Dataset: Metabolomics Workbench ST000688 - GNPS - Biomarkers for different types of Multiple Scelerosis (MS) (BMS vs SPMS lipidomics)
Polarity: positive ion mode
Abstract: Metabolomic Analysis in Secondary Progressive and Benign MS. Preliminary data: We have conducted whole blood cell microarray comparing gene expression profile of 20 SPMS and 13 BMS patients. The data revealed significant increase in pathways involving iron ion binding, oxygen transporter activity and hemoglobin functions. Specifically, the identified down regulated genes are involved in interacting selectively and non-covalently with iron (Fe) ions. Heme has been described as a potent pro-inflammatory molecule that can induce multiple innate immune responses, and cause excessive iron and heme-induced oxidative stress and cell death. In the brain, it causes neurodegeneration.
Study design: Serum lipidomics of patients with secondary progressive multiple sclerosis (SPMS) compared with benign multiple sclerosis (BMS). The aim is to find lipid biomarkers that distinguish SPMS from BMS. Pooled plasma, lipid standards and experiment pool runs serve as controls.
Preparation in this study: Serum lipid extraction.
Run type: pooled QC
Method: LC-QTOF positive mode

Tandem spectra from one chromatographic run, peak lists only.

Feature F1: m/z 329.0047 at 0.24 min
[98.982] 999 / [174.988] 450 / [176.984] 209 / [247.001] 51 / [250.996] 166 / [252.991] 307 / [262.976] 59

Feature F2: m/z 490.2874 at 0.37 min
[80.949] 223 / [112.896] 82 / [114.892] 82 / [138.904] 132 / [140.902] 116 / [162.048] 216 / [186.995] 205 / [196.863] 219 / [198.861] 253 / [244.953] 449 / [254.823] 515 / [256.820] 999 / [258.816] 352 / [268.997] 501 / [326.055] 195 / [370.744] 67 / [372.737] 422 / [374.733] 520 / [408.960] 323 / [430.703] 95 / [432.697] 209 / [490.281] 241

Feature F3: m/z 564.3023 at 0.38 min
[96.922] 130 / [112.895] 56 / [120.965] 43 / [186.994] 81 / [202.967] 96 / [236.882] 68 / [244.953] 153 / [246.951] 49 / [260.927] 999 / [268.998] 139 / [284.971] 210 / [302.944] 46 / [342.031] 48 / [342.931] 44 / [400.888] 341 / [424.934] 242 / [448.667] 69 / [466.915] 51 / [482.168] 45 / [482.893] 550 / [547.332] 42 / [564.304] 54

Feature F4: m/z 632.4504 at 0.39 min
[112.895] 486 / [114.892] 320 / [244.952] 352 / [246.949] 317 / [260.926] 279 / [268.997] 435 / [270.828] 347 / [276.900] 486 / [278.897] 297 / [284.971] 253 / [292.876] 399 / [294.872] 382 / [300.945] 310 / [361.970] 999 / [468.748] 614 / [468.915] 503 / [490.962] 278 / [492.792] 438 / [492.957] 370 / [534.807] 278 / [572.984] 277 / [615.778] 740

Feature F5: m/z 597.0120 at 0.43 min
[136.939] 231 / [138.937] 129 / [186.994] 422 / [218.942] 188 / [220.940] 83 / [234.916] 112 / [236.914] 122 / [268.998] 999 / [276.902] 83 / [292.875] 64 / [300.944] 70 / [316.919] 225 / [318.917] 282 / [334.891] 68 / [351.001] 89 / [400.923] 71 / [416.895] 91 / [433.004] 621 / [496.899] 90 / [498.898] 365 / [515.007] 452 / [597.010] 423

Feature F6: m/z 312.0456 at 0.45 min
[144.959] 999 / [167.084] 188 / [312.046] 947

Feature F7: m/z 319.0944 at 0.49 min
[94.932] 36 / [136.938] 120 / [138.937] 262 / [160.898] 15 / [167.087] 16 / [178.872] 17 / [205.118] 11 / [218.942] 76 / [220.939] 155 / [236.882] 16 / [236.914] 54 / [236.943] 38 / [237.087] 22 / [237.110] 21 / [258.960] 12 / [274.913] 36 / [319.092] 999

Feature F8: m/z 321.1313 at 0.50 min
[80.948] 18 / [94.928] 10 / [96.922] 25 / [112.896] 19 / [121.103] 15 / [133.065] 12 / [138.938] 41 / [140.939] 55 / [156.931] 15 / [175.147] 26 / [176.872] 9 / [220.941] 15 / [222.986] 32 / [223.025] 15 / [238.936] 35 / [239.080] 15 / [239.099] 64 / [239.122] 10 / [260.991] 16 / [262.982] 54 / [263.161] 22 / [321.129] 999

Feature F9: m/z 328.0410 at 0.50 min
[85.028] 54 / [152.060] 98 / [164.027] 61 / [165.069] 128 / [167.084] 555 / [179.106] 43 / [207.101] 52 / [209.114] 26 / [245.950] 39 / [264.079] 75 / [265.217] 29 / [275.199] 81 / [293.175] 36 / [293.210] 124 / [310.141] 25 / [311.188] 50 / [328.038] 999

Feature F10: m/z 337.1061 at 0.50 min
[96.924] 19 / [114.896] 41 / [120.964] 21 / [147.112] 35 / [156.932] 18 / [157.097] 24 / [161.133] 24 / [172.906] 84 / [175.142] 25 / [186.992] 19 / [196.872] 27 / [249.013] 37 / [254.863] 23 / [255.073] 26 / [255.099] 38 / [265.172] 31 / [277.094] 24 / [277.212] 24 / [278.955] 83 / [301.215] 25 / [319.224] 34 / [337.104] 999

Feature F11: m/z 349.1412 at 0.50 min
[267.074] 999 / [267.094] 47 / [289.074] 82 / [349.138] 575

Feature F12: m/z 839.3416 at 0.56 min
[425.135] 266 / [453.167] 999 / [839.339] 107

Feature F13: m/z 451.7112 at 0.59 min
[303.126] 206 / [417.300] 161 / [417.328] 60 / [437.191] 999

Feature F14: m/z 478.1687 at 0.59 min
[103.134] 5 / [259.152] 8 / [269.132] 8 / [297.125] 44 / [404.165] 31 / [418.171] 21 / [437.260] 11 / [443.263] 54 / [450.202] 55 / [450.219] 33 / [460.187] 44 / [461.221] 11 / [461.273] 33 / [461.320] 128 / [478.165] 999

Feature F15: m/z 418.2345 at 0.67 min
[119.085] 999 / [120.088] 979 / [121.091] 288 / [122.094] 55 / [135.080] 49 / [401.216] 301

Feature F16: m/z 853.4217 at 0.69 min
[437.193] 693 / [438.197] 999 / [439.200] 676

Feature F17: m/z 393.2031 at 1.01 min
[119.084] 81 / [151.031] 19 / [157.099] 19 / [215.182] 22 / [219.172] 49 / [243.137] 53 / [265.212] 33 / [290.248] 77 / [291.122] 26 / [315.264] 54 / [320.160] 36 / [333.274] 115 / [335.302] 145 / [337.024] 28 / [347.292] 38 / [357.273] 43 / [357.287] 52 / [361.234] 29 / [375.291] 119 / [375.325] 78 / [376.260] 29 / [393.200] 999

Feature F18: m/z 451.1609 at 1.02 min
[119.085] 95 / [120.087] 57 / [147.020] 40 / [175.016] 79 / [287.143] 43 / [321.030] 37 / [331.129] 185 / [377.093] 104 / [387.191] 80 / [391.166] 351 / [391.352] 55 / [393.187] 47 / [395.101] 486 / [397.331] 35 / [405.373] 36 / [415.320] 103 / [415.355] 141 / [433.155] 66 / [433.331] 62 / [433.369] 144 / [434.181] 261 / [451.157] 999

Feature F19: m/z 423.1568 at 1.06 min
[85.031] 35 / [86.041] 7 / [95.084] 5 / [135.078] 12 / [159.113] 7 / [294.036] 18 / [340.927] 15 / [345.278] 10 / [349.092] 5 / [350.105] 15 / [351.213] 15 / [361.305] 15 / [387.325] 26 / [391.277] 10 / [405.169] 27 / [405.340] 43 / [406.152] 11 / [406.172] 11 / [423.156] 999

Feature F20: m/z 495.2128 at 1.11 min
[104.107] 125 / [105.109] 54 / [125.000] 86 / [184.072] 999 / [185.076] 256 / [312.260] 48 / [374.941] 48 / [417.338] 46 / [435.154] 43 / [477.314] 208 / [495.213] 440

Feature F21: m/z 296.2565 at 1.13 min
[149.023] 840 / [205.084] 120 / [279.158] 124 / [279.177] 51 / [279.232] 35 / [296.256] 999

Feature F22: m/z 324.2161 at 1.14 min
[101.062] 66 / [149.022] 999 / [205.083] 338 / [279.157] 678 / [288.240] 112 / [307.226] 188 / [324.215] 754

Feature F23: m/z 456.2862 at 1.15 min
[59.064] 20 / [60.060] 18 / [88.077] 18 / [88.111] 60 / [98.098] 24 / [119.085] 15 / [156.137] 263 / [173.135] 12 / [235.203] 11 / [362.215] 18 / [396.350] 14 / [398.248] 23 / [439.326] 15 / [456.285] 999

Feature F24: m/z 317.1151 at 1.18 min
[95.085] 21 / [98.976] 32 / [110.105] 18 / [196.951] 10 / [212.179] 20 / [214.953] 35 / [246.231] 16 / [256.263] 16 / [256.965] 213 / [257.247] 22 / [264.237] 77 / [274.983] 65 / [281.253] 28 / [282.210] 11 / [282.252] 104 / [282.276] 11 / [299.234] 18 / [300.260] 127 / [317.114] 999

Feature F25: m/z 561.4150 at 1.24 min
[104.105] 13 / [125.000] 9 / [147.112] 6 / [164.952] 7 / [165.029] 7 / [184.074] 76 / [301.148] 6 / [339.035] 10 / [353.185] 13 / [395.106] 74 / [451.161] 130 / [452.169] 8 / [501.213] 20 / [501.288] 36 / [502.225] 109 / [543.400] 25 / [559.624] 8 / [561.411] 999

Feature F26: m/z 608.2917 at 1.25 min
[104.106] 37 / [140.066] 9 / [162.954] 19 / [194.115] 21 / [277.214] 13 / [445.236] 31 / [487.207] 8 / [520.334] 17 / [521.337] 11 / [521.358] 17 / [548.230] 35 / [548.330] 44 / [549.227] 202 / [549.261] 29 / [566.318] 12 / [608.301] 999

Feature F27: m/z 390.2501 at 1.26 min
[70.069] 16 / [88.077] 49 / [100.118] 14 / [121.011] 5 / [143.069] 17 / [146.062] 32 / [179.178] 26 / [212.146] 42 / [214.126] 93 / [232.996] 22 / [290.183] 24 / [355.287] 59 / [359.238] 27 / [372.236] 28 / [373.255] 23 / [390.247] 999

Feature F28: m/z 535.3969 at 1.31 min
[184.072] 18 / [256.968] 18 / [307.110] 52 / [339.251] 342 / [363.169] 29 / [371.285] 17 / [414.953] 18 / [419.237] 23 / [475.294] 73 / [499.378] 30 / [500.381] 22 / [517.400] 33 / [518.201] 30 / [518.390] 15 / [535.397] 999

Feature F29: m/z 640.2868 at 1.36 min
[104.108] 15 / [203.008] 45 / [244.948] 17 / [262.080] 60 / [304.021] 38 / [360.049] 29 / [477.174] 26 / [483.245] 33 / [499.215] 27 / [524.245] 41 / [537.190] 361 / [542.319] 101 / [558.295] 152 / [566.321] 18 / [580.283] 65 / [582.307] 17 / [640.290] 999

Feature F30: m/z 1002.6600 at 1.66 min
[104.107] 19 / [184.071] 22 / [478.329] 45 / [496.340] 269 / [510.357] 24 / [518.317] 43 / [754.986] 33 / [755.488] 18 / [991.672] 196 / [992.681] 30 / [999.442] 15 / [999.931] 20 / [1002.658] 999
